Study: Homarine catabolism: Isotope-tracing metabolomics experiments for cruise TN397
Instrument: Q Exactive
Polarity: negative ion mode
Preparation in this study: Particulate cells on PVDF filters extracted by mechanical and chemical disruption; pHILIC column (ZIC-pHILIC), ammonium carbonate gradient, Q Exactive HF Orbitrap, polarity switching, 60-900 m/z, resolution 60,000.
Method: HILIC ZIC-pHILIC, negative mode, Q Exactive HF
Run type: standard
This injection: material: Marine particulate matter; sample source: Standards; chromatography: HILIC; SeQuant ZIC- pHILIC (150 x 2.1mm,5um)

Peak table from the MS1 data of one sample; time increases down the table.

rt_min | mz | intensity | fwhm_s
20.33 | 137.071 | 5.9e4 | 21
20.34 | 119.024 | 4.0e5 | 13
20.34 | 96.056 | 2.3e5 | 28
20.34 | 216.089 | 1.8e5 | 22
20.34 | 174.067 | 1.7e5 | 17
20.34 | 119.061 | 1.7e5 | 12
20.34 | 127.050 | 1.7e5 | 64
20.34 | 107.037 | 1.3e5 | 23
20.34 | 115.029 | 1.3e5 | 16
20.34 | 200.058 | 1.3e5 | 10
20.34 | 126.030 | 1.2e5 | 11
20.34 | 117.020 | 1.2e5 | 8
20.34 | 162.030 | 1.1e5 | 6
20.34 | 203.094 | 1.0e5 | 14
20.34 | 177.041 | 9.7e4 | 22
20.34 | 180.077 | 9.4e4 | 19
20.34 | 176.057 | 9.2e4 | 18
20.34 | 229.084 | 8.5e4 | 19
20.34 | 92.013 | 8.2e4 | 20
20.34 | 127.014 | 7.8e4 | 28
20.34 | 217.073 | 7.5e4 | 29
20.34 | 155.046 | 7.5e4 | 42
20.34 | 167.046 | 6.2e4 | 8
20.34 | 103.029 | 6.1e4 | 8
20.34 | 218.068 | 6.1e4 | 17
20.34 | 182.047 | 5.7e4 | 18
20.34 | 192.077 | 5.5e4 | 6
20.34 | 197.083 | 5.5e4 | 5
20.34 | 211.074 | 4.9e4 | 17
20.34 | 124.039 | 4.3e4 | 21
20.36 | 230.068 | 4.2e4 | 9
20.37 | 96.959 | 1.8e5 | 6
20.37 | 61.004 | 9.2e4 | 20
20.37 | 160.070 | 5.5e4 | 29
20.37 | 168.077 | 5.4e4 | 17
20.37 | 123.067 | 5.1e4 | 9
20.37 | 119.048 | 4.9e4 | 14
20.37 | 115.003 | 4.3e4 | 23
20.37 | 121.003 | 4.1e4 | 19
20.39 | 156.041 | 5.2e4 | 24
20.39 | 157.086 | 4.1e4 | 11
20.40 | 99.055 | 7.4e4 | 21
20.40 | 214.081 | 7.0e4 | 28
20.40 | 219.089 | 5.7e4 | 58
20.42 | 112.051 | 6.8e4 | 27
20.42 | 144.020 | 5.3e4 | 17
20.42 | 102.019 | 5.3e4 | 4
20.42 | 199.170 | 4.4e4 | 10
20.42 | 255.100 | 4.3e4 | 19
20.42 | 226.900 | 4.2e4 | 13
20.42 | 170.028 | 4.0e4 | 8
20.43 | 61.003 | 8.6e4 | 12
20.43 | 214.081 | 7.2e4 | 7
20.43 | 136.014 | 6.2e4 | 13
20.45 | 61.002 | 3.2e5 | 12
20.45 | 190.062 | 6.7e4 | 25
20.45 | 178.073 | 5.9e4 | 32
20.45 | 99.044 | 5.8e4 | 12
20.45 | 164.057 | 5.8e4 | 27
20.48 | 113.023 | 4.8e4 | 30
20.49 | 139.062 | 4.2e4 | 6
20.51 | 112.998 | 1.3e5 | 27
20.51 | 122.024 | 6.1e4 | 40
20.51 | 157.011 | 5.4e4 | 21
20.52 | 137.940 | 2.0e5 | 54
20.52 | 61.009 | 6.7e4 | 9
20.54 | 89.980 | 4.0e4 | 4
20.56 | 61.998 | 1.4e5 | 77
20.56 | 207.088 | 5.7e4 | 35
20.56 | 114.055 | 5.6e4 | 40
20.56 | 80.916 | 5.4e4 | 8
20.56 | 218.068 | 4.9e4 | 17
20.56 | 102.019 | 4.5e4 | 6
20.56 | 127.039 | 4.4e4 | 17
20.56 | 103.029 | 4.2e4 | 7
20.57 | 126.019 | 4.7e4 | 40
20.59 | 135.944 | 4.9e5 | 61
20.59 | 143.071 | 6.8e4 | 92
20.59 | 119.048 | 5.3e4 | 17
20.60 | 109.941 | 9.7e4 | 17
20.60 | 98.966 | 7.6e4 | 139
20.62 | 153.041 | 4.5e4 | 6
20.63 | 194.906 | 5.3e4 | 29
20.65 | 189.042 | 5.2e4 | 10
20.65 | 111.936 | 5.2e4 | 12
20.66 | 114.019 | 1.9e5 | 126
20.66 | 133.984 | 1.8e5 | 59
20.66 | 61.027 | 1.0e5 | 13
20.66 | 89.980 | 5.9e4 | 6
20.66 | 208.950 | 5.7e4 | 26
20.66 | 228.070 | 5.7e4 | 15
20.66 | 170.047 | 5.2e4 | 19
20.66 | 123.067 | 4.9e4 | 6
20.66 | 215.094 | 4.2e4 | 24
20.68 | 116.928 | 4.7e5 | 31
20.68 | 174.941 | 4.2e4 | 7
20.69 | 137.071 | 4.7e4 | 12
20.74 | 214.081 | 9.0e4 | 12
20.74 | 125.071 | 5.5e4 | 44
20.76 | 150.959 | 6.2e4 | 29
